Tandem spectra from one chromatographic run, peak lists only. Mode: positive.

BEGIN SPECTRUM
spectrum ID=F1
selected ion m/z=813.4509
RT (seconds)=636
#mz	Relative
117.0866	254
131.1094	336
143.1118	352
155.1101	378
157.1310	267
171.1470	365
183.1493	415
185.1640	255
195.1505	614
196.1558	295
197.1682	614
205.1509	275
223.1858	248
251.2222	2995
252.2276	854
311.2570	3110
312.2575	1106
371.2849	1258
372.2962	507
373.2892	262
437.2718	770
453.2997	842
454.3088	329
513.3336	620
573.3677	1304
574.3689	533
633.4069	1908
634.4066	572
693.4333	2979
694.4396	1321
753.4667	9999
754.4700	4157
755.4695	886
756.4857	258
811.5190	620
811.6179	236
END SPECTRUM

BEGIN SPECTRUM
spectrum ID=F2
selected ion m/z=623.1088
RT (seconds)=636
#mz	Relative
126.0132	426
245.9796	381
247.9797	361
269.9827	364
289.9950	616
291.9913	557
330.0170	466
332.0134	1193
334.0087	425
352.0222	914
354.0155	591
394.0400	1887
414.0513	981
415.0441	408
416.0460	1706
417.0413	390
456.0688	2168
458.0633	800
476.0800	2366
478.0759	3246
479.0696	719
540.1041	9999
541.1082	1273
558.1160	3956
559.1176	438
END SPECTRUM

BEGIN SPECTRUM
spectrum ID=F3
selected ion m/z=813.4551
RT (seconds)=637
#mz	Relative
96.1083	292
131.1060	329
155.1069	419
167.0979	314
169.1306	583
171.1469	324
181.1371	341
182.1391	314
183.1456	364
194.1424	327
195.1503	447
209.1667	312
215.1782	296
251.2273	2709
252.2230	474
311.2558	3430
312.2613	1289
371.2890	1406
372.2913	521
393.2800	466
513.3369	1057
514.3337	399
573.3805	1369
574.3723	456
633.4083	1779
634.4120	706
693.4362	3175
694.4349	1117
695.4522	342
751.4725	441
753.4687	9999
754.4695	3874
755.4754	1182
811.5302	969
811.5840	399
811.6212	379
END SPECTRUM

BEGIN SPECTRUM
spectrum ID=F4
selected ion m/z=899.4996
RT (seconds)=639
#mz	Relative
95.1036	306
119.1074	396
145.1245	357
155.0948	580
157.1272	325
167.1160	547
169.1293	318
195.1510	518
197.1659	514
199.1827	504
209.1696	633
234.1764	374
249.2124	351
277.2439	1966
278.2489	309
337.2774	2924
338.2786	1230
339.2127	411
397.3088	2753
398.3116	1242
457.3325	647
458.3396	592
480.3254	293
599.3887	712
600.3929	476
659.4232	1152
719.4521	1727
720.4569	1304
779.4843	3226
780.4872	1210
781.5004	599
837.5442	477
839.5190	9999
840.5228	4903
841.5253	1262
897.5729	766
END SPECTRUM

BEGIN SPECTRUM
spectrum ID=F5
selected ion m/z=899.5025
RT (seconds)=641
#mz	Relative
117.0913	1168
155.0947	1174
173.1102	861
183.1459	983
195.1324	805
195.1465	836
207.1524	1542
213.1619	750
224.1907	903
245.1025	873
277.2438	2341
278.2474	1789
291.7183	762
337.2830	1973
338.2898	1376
339.2173	750
363.2968	1617
397.3094	2637
398.3094	1936
413.3631	811
517.3835	768
539.3577	922
599.3878	756
659.4180	1395
719.4658	2070
720.4586	1813
777.5011	922
779.4802	4125
780.4880	2833
781.4807	1137
837.5517	1051
838.5546	977
839.5203	9999
840.5329	2827
841.5210	1610
897.5668	2808
END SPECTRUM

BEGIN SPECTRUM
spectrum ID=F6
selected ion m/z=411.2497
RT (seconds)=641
#mz	Relative
97.0428	1764
99.0645	1849
103.0555	1369
107.1040	1506
117.0899	1832
119.1028	1489
123.0622	1712
133.1262	3408
149.1599	1730
156.1070	1335
159.0091	1557
161.0013	1576
165.1956	1523
166.1940	1352
173.0824	1557
174.9906	1661
176.0010	1695
177.0234	1627
191.0434	1489
199.1261	2312
207.0999	1472
213.0810	1472
239.1986	1540
241.1155	1969
241.2271	1352
251.1245	1540
267.0948	1557
291.2074	7446
311.1553	1523
351.2408	9999
352.2406	1798
355.1993	1798
363.2256	1369
364.3264	1540
387.2018	1627
409.2964	1455
END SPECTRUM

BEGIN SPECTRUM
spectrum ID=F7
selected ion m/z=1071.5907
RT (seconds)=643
#mz	Relative
141.0785	826
155.0963	2187
156.0990	934
173.1115	627
197.1697	886
205.1407	523
209.1642	640
213.1535	1185
281.2020	540
287.2357	661
329.2855	1687
389.3029	653
390.3239	921
449.3459	1582
450.3624	687
509.3817	1163
510.3679	553
510.3969	1076
569.4191	1046
570.4222	1526
571.4173	1059
591.3926	588
651.4465	549
711.4349	614
831.5333	545
891.5594	1120
892.5612	1042
951.5877	3069
952.5936	1401
953.6035	532
1011.6254	9999
1012.6210	5709
1013.6282	1560
1067.6771	1341
1068.6615	1781
1069.6699	1535
END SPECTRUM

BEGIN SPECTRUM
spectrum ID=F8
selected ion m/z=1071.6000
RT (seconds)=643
#mz	Relative
129.0907	840
141.0754	758
155.0964	1071
156.0979	547
195.1509	625
199.1300	496
205.1422	591
213.1481	707
257.2056	578
275.2209	832
287.2222	517
329.2847	622
389.3239	1247
449.3485	1407
450.3576	683
509.3807	1557
510.3836	591
511.3920	880
569.4149	1455
570.4227	673
629.4446	704
630.4463	1094
831.5059	534
831.5562	738
891.5607	721
951.5886	2576
952.6063	1166
953.5865	558
1010.6407	527
1011.5123	608
1011.6229	9999
1012.6239	4925
1013.6288	1825
1067.6376	605
1067.6788	646
1069.6514	1492
END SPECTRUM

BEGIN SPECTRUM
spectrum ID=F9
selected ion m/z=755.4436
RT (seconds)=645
#mz	Relative
96.1065	589
121.0843	625
145.1238	807
153.0957	607
155.0950	563
197.1626	753
211.1872	869
241.2215	997
253.2383	1866
254.2388	820
313.2691	1502
331.2807	700
367.1954	758
371.3260	612
373.2968	545
395.2903	589
455.3268	1888
456.3203	838
504.3259	554
515.3521	2145
575.3931	3294
577.3809	625
578.4047	545
633.4304	550
633.8806	589
634.4446	789
635.4215	6505
636.4194	1817
637.4177	727
693.4681	3395
694.4804	572
695.4526	9999
696.4542	2924
697.4619	665
752.4945	696
753.5010	5965
END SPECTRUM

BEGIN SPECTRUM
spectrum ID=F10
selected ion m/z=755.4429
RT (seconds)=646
#mz	Relative
111.0583	675
129.0937	801
130.0962	709
171.1469	821
171.1699	1364
173.1612	782
184.1505	699
211.1835	787
213.1849	738
253.2399	1437
303.2724	840
313.2674	3262
314.2824	937
325.3372	879
381.2020	655
382.2003	704
391.0143	660
395.3040	908
399.1799	1078
455.3129	3798
459.3705	733
515.3534	1607
516.3500	670
573.3935	840
575.3892	2024
633.4308	1802
635.4193	4211
636.4201	2131
637.4185	670
693.4675	2962
694.4722	1481
695.4509	9999
696.4462	2874
697.4899	1030
752.4919	641
753.4995	6002
END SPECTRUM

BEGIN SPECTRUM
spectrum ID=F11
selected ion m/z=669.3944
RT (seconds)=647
#mz	Relative
95.1026	476
107.1044	579
129.0912	345
133.1218	466
135.1388	439
143.1159	548
145.1258	551
147.1437	296
157.1248	401
159.1451	330
161.1598	347
171.1465	1336
185.1673	692
227.2191	8893
228.2253	1664
229.2253	425
245.2320	260
287.2526	575
288.2515	500
309.2324	323
325.3361	284
369.2711	672
381.1933	285
429.3007	1628
430.2952	299
489.3333	3029
490.3382	894
547.3918	450
549.3643	4694
550.3663	1355
551.3672	612
607.4127	629
609.3954	9999
610.3985	3176
611.4072	1094
667.4442	976
END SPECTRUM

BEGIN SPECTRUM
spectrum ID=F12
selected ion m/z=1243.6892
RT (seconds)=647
#mz	Relative
133.1066	607
145.1275	380
155.0979	1726
173.1088	460
201.1594	530
205.1402	662
213.1473	646
257.1779	316
271.1970	400
339.2650	495
381.1944	1115
381.3250	435
382.2039	489
409.3188	329
441.3549	732
443.8287	364
460.3886	428
631.2531	9999
632.2602	4952
633.2604	1144
634.2698	361
639.4498	371
681.4808	757
683.5000	419
689.5184	326
741.5252	463
743.5074	521
863.5844	729
1183.7302	1940
1184.7241	1138
1185.7787	508
1186.7275	320
1240.7825	358
1241.7561	387
1241.8069	553
1241.8738	332
END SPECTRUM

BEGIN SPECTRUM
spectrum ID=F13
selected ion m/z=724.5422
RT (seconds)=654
#mz	Relative
171.1678	7588
199.2030	9999
215.1666	4930
337.1629	5741
338.1653	3876
381.2061	4727
408.2960	3225
409.2964	3591
722.5152	4200
722.6008	3549
END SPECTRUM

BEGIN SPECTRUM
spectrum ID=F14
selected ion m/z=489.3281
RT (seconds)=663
#mz	Relative
287.1972	431
301.1780	355
305.2124	784
319.1927	768
345.2094	962
363.2257	5801
364.2318	835
431.3373	9999
432.3409	2494
433.3387	627
444.4260	699
446.4156	598
486.3980	500
487.3765	647
END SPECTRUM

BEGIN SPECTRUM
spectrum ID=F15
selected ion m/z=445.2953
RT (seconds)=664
#mz	Relative
171.1686	263
261.1681	203
275.1616	245
301.1799	438
319.1924	9999
320.1960	1287
387.3018	4851
388.3055	771
389.3121	381
443.3368	190
443.3734	214
END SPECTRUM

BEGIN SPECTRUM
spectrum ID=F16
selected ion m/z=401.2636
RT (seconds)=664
#mz	Relative
217.1399	247
257.1421	173
275.1571	9999
276.1603	769
277.1627	214
343.2669	3201
344.2711	516
END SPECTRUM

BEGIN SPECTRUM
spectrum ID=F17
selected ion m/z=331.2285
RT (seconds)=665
#mz	Relative
99.0638	615
99.0979	527
105.0550	887
105.0913	799
107.1049	807
109.1223	1462
111.1341	743
123.0662	679
149.0850	9999
149.1286	527
150.0869	583
155.1700	623
175.1002	615
183.1494	551
185.1088	615
189.1290	543
189.1621	751
192.1314	543
219.1384	639
220.0972	583
233.1100	1326
248.1430	1398
255.2034	879
270.2123	583
275.1764	535
276.2032	4148
277.2644	663
299.1998	655
311.2863	791
329.2574	1031
END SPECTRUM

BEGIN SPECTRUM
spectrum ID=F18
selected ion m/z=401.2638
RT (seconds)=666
#mz	Relative
257.1414	476
275.1567	9999
276.1602	1256
343.2699	3331
344.2709	567
END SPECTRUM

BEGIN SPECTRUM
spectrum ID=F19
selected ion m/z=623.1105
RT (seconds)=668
#mz	Relative
289.9987	575
330.0111	565
332.0090	1179
334.0104	525
352.0199	638
354.0198	771
394.0369	1806
396.0348	711
414.0466	2023
416.0459	1101
456.0635	2524
458.0628	836
476.0748	2674
478.0720	4519
540.0996	9999
541.1030	1301
558.1123	3214
621.4880	774
END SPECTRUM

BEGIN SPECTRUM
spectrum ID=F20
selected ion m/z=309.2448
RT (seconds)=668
#mz	Relative
113.0785	655
115.0563	1271
136.1174	670
160.1156	755
161.1163	555
162.1234	793
171.1664	9999
172.1774	1371
175.1398	2588
193.1595	709
195.1384	801
203.1409	1463
214.0666	562
218.9007	832
221.1567	1210
221.2172	1048
222.1477	624
222.1826	863
236.2166	663
256.1739	678
263.2357	1672
265.2456	901
276.9221	570
END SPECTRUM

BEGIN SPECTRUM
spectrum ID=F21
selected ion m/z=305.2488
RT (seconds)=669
#mz	Relative
161.1231	203
179.1369	1614
180.1380	136
189.1613	408
203.1398	126
203.1759	352
204.1827	119
217.1951	4282
218.1992	669
219.1763	155
219.2106	2392
220.2141	109
232.2208	1534
233.2270	506
235.2087	4892
236.2113	1136
263.2445	9999
264.2490	2228
265.2535	202
END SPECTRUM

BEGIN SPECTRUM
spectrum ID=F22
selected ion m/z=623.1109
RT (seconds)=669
#mz	Relative
269.9867	567
287.9983	627
289.9943	826
290.9809	544
291.9914	417
332.0142	1093
334.0105	497
352.0216	690
354.0187	793
365.1918	471
392.0506	534
394.0401	2812
396.0340	532
414.0467	1685
416.0438	1583
417.0226	551
456.0702	1964
458.0590	855
476.0754	2896
478.0740	3565
479.0709	494
540.1006	9999
541.1076	1281
558.1133	3294
559.1097	717
620.4735	664
621.4885	1133
END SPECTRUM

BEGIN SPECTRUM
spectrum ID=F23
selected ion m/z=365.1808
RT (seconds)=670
#mz	Relative
106.0551	1273
109.1140	756
121.1248	1242
150.0856	1107
165.0209	849
165.0905	880
171.1687	1107
177.1242	1025
179.1400	766
196.1279	817
199.2028	9999
201.1567	932
207.0941	942
209.1461	859
213.1547	673
214.2020	725
224.1325	1025
227.2066	807
298.1164	880
305.1970	1107
308.2744	735
309.1898	921
321.2872	942
326.2096	797
347.2850	735
349.3258	994
END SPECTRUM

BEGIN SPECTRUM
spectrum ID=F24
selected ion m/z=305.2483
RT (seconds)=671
#mz	Relative
133.1245	131
147.0685	176
161.1219	368
175.1403	300
179.1353	1577
180.1399	207
189.1593	423
199.2052	111
201.1628	194
203.1441	109
203.1754	802
204.1800	123
205.1948	122
217.1947	4904
218.1979	715
219.2102	1806
220.2141	384
232.2214	1249
233.1918	159
233.2280	523
235.2091	6054
236.2126	1152
263.2444	9999
264.2483	2015
265.2524	172
END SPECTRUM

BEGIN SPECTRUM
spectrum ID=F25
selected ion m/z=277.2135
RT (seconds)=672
#mz	Relative
119.1092	115
159.1405	172
163.1015	124
179.1355	3142
180.1390	422
217.1955	327
218.1987	170
219.1755	608
221.1515	104
235.2079	9999
236.2120	1609
237.2135	214
261.1905	212
END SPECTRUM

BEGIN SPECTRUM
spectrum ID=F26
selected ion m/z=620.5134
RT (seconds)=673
#mz	Relative
133.1079	920
147.1073	518
165.1160	524
177.1431	843
221.1775	417
227.2382	1095
233.2281	1273
245.9805	519
277.2610	1875
287.9981	518
289.9923	520
290.9727	503
310.0025	487
330.0146	635
332.0079	1171
350.0193	503
352.0184	596
354.9976	421
365.2009	862
374.0326	441
394.0348	2135
396.0382	632
414.0486	1958
416.0396	1440
456.0640	1691
458.0664	446
476.0730	2556
478.0680	3933
479.0683	812
540.0971	9999
541.0999	724
558.1128	3730
559.1147	563
617.4918	446
617.9736	573
618.4885	497
END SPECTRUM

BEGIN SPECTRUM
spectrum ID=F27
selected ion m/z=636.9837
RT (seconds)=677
#mz	Relative
121.0850	2369
131.0921	1959
133.1077	9999
144.1010	2114
147.1068	1334
149.0854	1030
155.1244	1654
163.1008	1382
165.1187	1750
166.1152	1366
175.1229	1222
177.1420	5834
188.1362	1110
199.2057	961
209.1512	1636
210.1493	1343
221.1762	2049
232.1722	1172
247.2468	8837
248.2516	1961
265.2062	1057
273.2673	1091
283.2253	1276
291.2829	8227
292.2852	1982
295.2003	1246
297.2938	3088
365.1981	9848
366.2029	1957
407.2728	2058
451.3061	3869
495.3366	1665
539.3738	1286
577.4371	3320
579.4393	1075
END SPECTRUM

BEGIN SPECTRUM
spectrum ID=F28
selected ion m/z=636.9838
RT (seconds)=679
#mz	Relative
121.0843	2313
131.0926	1461
133.1085	9999
144.1009	1907
147.1053	2145
149.1286	1276
165.1186	1714
166.1190	3420
175.1266	1518
177.1419	5195
188.1353	2544
210.1545	1221
221.1769	3381
247.2487	8339
254.1835	1618
273.2710	1266
283.2299	1119
291.2816	7026
292.2828	1236
297.2945	2910
363.2354	1500
365.1976	3618
366.1964	1158
407.2767	2917
408.2758	1428
451.3072	4357
495.3399	2876
496.3445	1282
539.3754	1658
577.4384	1756
578.4398	1017
633.4999	1269
634.4991	1736
635.4668	2246
END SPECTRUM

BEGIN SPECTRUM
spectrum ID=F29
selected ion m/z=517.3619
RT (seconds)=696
#mz	Relative
199.2029	752
345.2104	523
363.2247	7709
364.2282	1027
459.3716	9999
460.3725	2376
END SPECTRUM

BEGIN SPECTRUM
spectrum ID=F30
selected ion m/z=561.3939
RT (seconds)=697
#mz	Relative
133.1094	462
195.1758	417
199.2056	1377
200.2047	648
227.2370	546
282.3242	504
310.3648	501
323.3136	1081
325.3275	1455
326.3367	524
331.2261	467
349.2434	439
389.2405	895
407.2590	4000
408.2661	746
448.3446	431
503.4057	9999
504.4052	2688
505.3769	540
527.4399	493
558.4603	1010
559.3972	1213
559.4706	2539
559.6188	2094
END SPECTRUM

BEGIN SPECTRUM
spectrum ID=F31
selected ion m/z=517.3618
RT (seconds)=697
#mz	Relative
199.2013	444
200.2046	553
305.2072	638
319.1860	489
345.2057	857
363.2198	8729
364.2231	1207
459.3658	9999
460.3698	2657
461.3698	398
END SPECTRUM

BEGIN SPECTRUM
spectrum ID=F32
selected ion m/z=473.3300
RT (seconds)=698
#mz	Relative
199.2009	217
200.2035	318
261.1711	373
275.1549	222
301.1736	363
319.1864	9999
320.1905	1244
321.1902	224
415.3322	4395
416.3366	1118
END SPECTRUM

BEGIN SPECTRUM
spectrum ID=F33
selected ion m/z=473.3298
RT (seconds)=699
#mz	Relative
199.2003	186
200.2033	212
201.2066	180
261.1723	556
275.1556	237
301.1743	362
319.1862	9999
320.1894	1237
321.1912	184
415.3315	4593
416.3344	855
END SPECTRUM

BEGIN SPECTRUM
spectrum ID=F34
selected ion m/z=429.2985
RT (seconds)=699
#mz	Relative
257.1379	260
275.1529	9999
276.1563	1158
371.2980	2956
372.3024	634
END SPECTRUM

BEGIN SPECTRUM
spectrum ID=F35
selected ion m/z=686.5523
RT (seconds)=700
#mz	Relative
95.0993	205
97.1174	220
103.0535	174
107.1055	214
109.1201	385
111.1338	220
117.0723	281
133.1085	266
161.1049	218
163.1752	224
177.1371	376
185.1593	171
199.2022	411
223.0982	168
225.2345	174
227.2353	9999
228.2388	1977
243.2495	197
253.2546	368
271.2741	197
297.2897	1323
298.2923	239
343.2766	185
344.2986	331
355.2989	403
369.3694	221
371.3916	268
372.4021	176
389.2645	187
401.2821	194
415.3164	179
431.4169	262
683.5036	398
683.5426	495
684.5023	335
684.5375	264
END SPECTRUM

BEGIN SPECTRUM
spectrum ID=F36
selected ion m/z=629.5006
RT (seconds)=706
#mz	Relative
133.1044	699
171.1447	570
199.1966	662
223.0977	635
225.0853	597
227.2355	9999
228.2407	1483
241.2542	951
255.2612	835
309.3260	1846
310.3275	859
326.3270	964
327.3404	652
355.1282	1571
371.1584	655
377.2057	750
627.5016	3150
END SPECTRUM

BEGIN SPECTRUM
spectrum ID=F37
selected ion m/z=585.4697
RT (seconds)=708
#mz	Relative
133.1076	344
147.1270	337
175.1767	342
201.0108	359
205.1607	327
207.1744	320
227.2360	9999
228.2407	1149
241.2566	369
247.2374	468
255.2712	649
256.2747	364
270.2573	347
271.2442	364
309.3293	1361
317.2092	322
319.1913	640
326.3269	391
327.3286	372
359.3479	504
407.2562	349
558.1094	460
582.4440	472
583.3971	396
583.4719	2219
END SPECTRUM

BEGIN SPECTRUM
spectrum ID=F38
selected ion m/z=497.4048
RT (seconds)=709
#mz	Relative
95.1009	153
103.0907	150
121.0880	119
131.0975	127
167.0941	148
179.0181	110
199.2009	374
225.2172	145
227.0572	112
227.2359	9999
228.2390	1980
229.2381	200
241.2491	312
255.2701	161
309.3307	171
319.1820	156
371.2563	123
435.3594	119
441.3507	106
494.3904	114
495.4037	577
END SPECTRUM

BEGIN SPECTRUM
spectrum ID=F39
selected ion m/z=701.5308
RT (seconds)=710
#mz	Relative
131.0897	126
133.1069	802
147.0863	135
177.1399	376
191.1197	121
215.1619	273
216.1646	157
221.1699	138
227.2360	2536
228.2389	592
229.2363	265
255.2717	9999
256.2743	1569
257.2893	115
297.2905	154
299.3029	149
339.2698	151
355.1282	279
357.3208	426
383.2993	276
385.3724	238
386.3775	134
401.3518	212
427.3115	118
451.2845	210
645.5073	125
683.5594	204
699.5807	258
END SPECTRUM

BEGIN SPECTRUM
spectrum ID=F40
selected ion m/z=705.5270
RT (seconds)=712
#mz	Relative
133.1048	1234
177.1410	1263
227.2351	8602
228.2397	1838
255.2702	4528
256.2742	4207
257.2763	1664
355.1291	2072
451.2869	3399
527.4200	1847
587.4429	2814
647.4774	4430
648.4789	1983
701.5577	1931
702.5592	9999
702.6387	1424
703.5548	5167
END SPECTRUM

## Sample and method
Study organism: Colostethus panamansis
Mass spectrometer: maXis
Setting: dorsal skin
Medium: R2A broth
Extract: ethyl acetate
Data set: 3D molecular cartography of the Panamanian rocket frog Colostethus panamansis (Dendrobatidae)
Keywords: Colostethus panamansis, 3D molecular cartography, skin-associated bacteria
